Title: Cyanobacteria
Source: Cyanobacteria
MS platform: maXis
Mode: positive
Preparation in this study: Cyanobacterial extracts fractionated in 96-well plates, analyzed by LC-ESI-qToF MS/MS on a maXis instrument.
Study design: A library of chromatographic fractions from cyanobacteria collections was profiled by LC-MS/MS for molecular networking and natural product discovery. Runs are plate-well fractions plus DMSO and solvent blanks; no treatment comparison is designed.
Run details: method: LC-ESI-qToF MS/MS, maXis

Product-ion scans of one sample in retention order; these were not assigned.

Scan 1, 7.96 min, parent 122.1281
107.072/999 | 106.064/693 | 108.069/258 | 94.026/247 | 78.071/236 |
104.073/236 | 76.014/199 | 103.955/166

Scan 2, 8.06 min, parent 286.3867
284.327/999 | 284.297/878 | 268.297/845 | 135.080/637 | 222.923/615 |
201.885/571 | 144.089/527 | 169.101/494 | 231.174/483 | 173.125/472

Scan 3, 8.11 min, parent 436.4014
162.054/999 | 188.154/239 | 273.106/188 | 147.040/156 | 434.295/154 |
340.687/148 | 163.065/145 | 149.129/137 | 229.953/137 | 299.006/137

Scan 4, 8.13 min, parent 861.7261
664.368/999 | 703.397/792 | 587.267/697 | 588.258/650 | 245.967/584 |
550.339/565 | 569.347/537 | 296.047/528 | 497.304/509 | 859.531/500

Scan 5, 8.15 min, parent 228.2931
186.957/999 | 145.954/807 | 105.937/644 | 117.941/615 | 163.942/576 |
226.131/509 | 60.015/500 | 170.081/471 | 130.951/461 | 118.933/452

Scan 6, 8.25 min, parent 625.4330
565.240/999 | 493.250/707 | 539.260/707 | 503.239/701 | 623.362/701 |
466.244/577 | 521.255/564 | 549.248/448 | 607.246/448 | 494.259/441

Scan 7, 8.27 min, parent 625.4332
565.245/999 | 492.218/549 | 451.214/507 | 466.230/478 | 538.255/395 |
465.228/367 | 522.255/367 | 493.247/335 | 463.247/276 | 467.373/269

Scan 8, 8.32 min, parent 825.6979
697.387/999 | 779.431/717 | 517.275/586 | 698.401/572 | 780.435/452 |
161.132/358 | 823.452/326 | 549.259/300 | 631.346/300 | 821.507/300

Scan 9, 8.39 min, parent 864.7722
590.307/999 | 591.314/510 | 548.305/297 | 273.216/275 | 861.494/249 |
316.071/185 | 782.809/157 | 572.313/152 | 818.458/142 | 776.282/140

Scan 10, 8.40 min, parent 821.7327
819.483/999 | 739.400/943 | 807.451/847 | 657.369/701 | 517.270/668 |
226.949/511 | 697.390/471 | 159.114/466 | 333.235/460 | 301.088/449

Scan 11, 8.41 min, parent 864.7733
590.313/999 | 591.314/716 | 572.299/383 | 273.221/350 | 548.300/335 |
316.076/181 | 573.305/181 | 592.327/171 | 274.227/166 | 175.149/144

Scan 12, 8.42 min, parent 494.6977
349.160/999 | 333.247/631 | 177.175/620 | 288.930/578 | 132.985/557 |
346.659/505 | 492.328/505 | 227.963/494 | 271.278/494 | 242.282/484
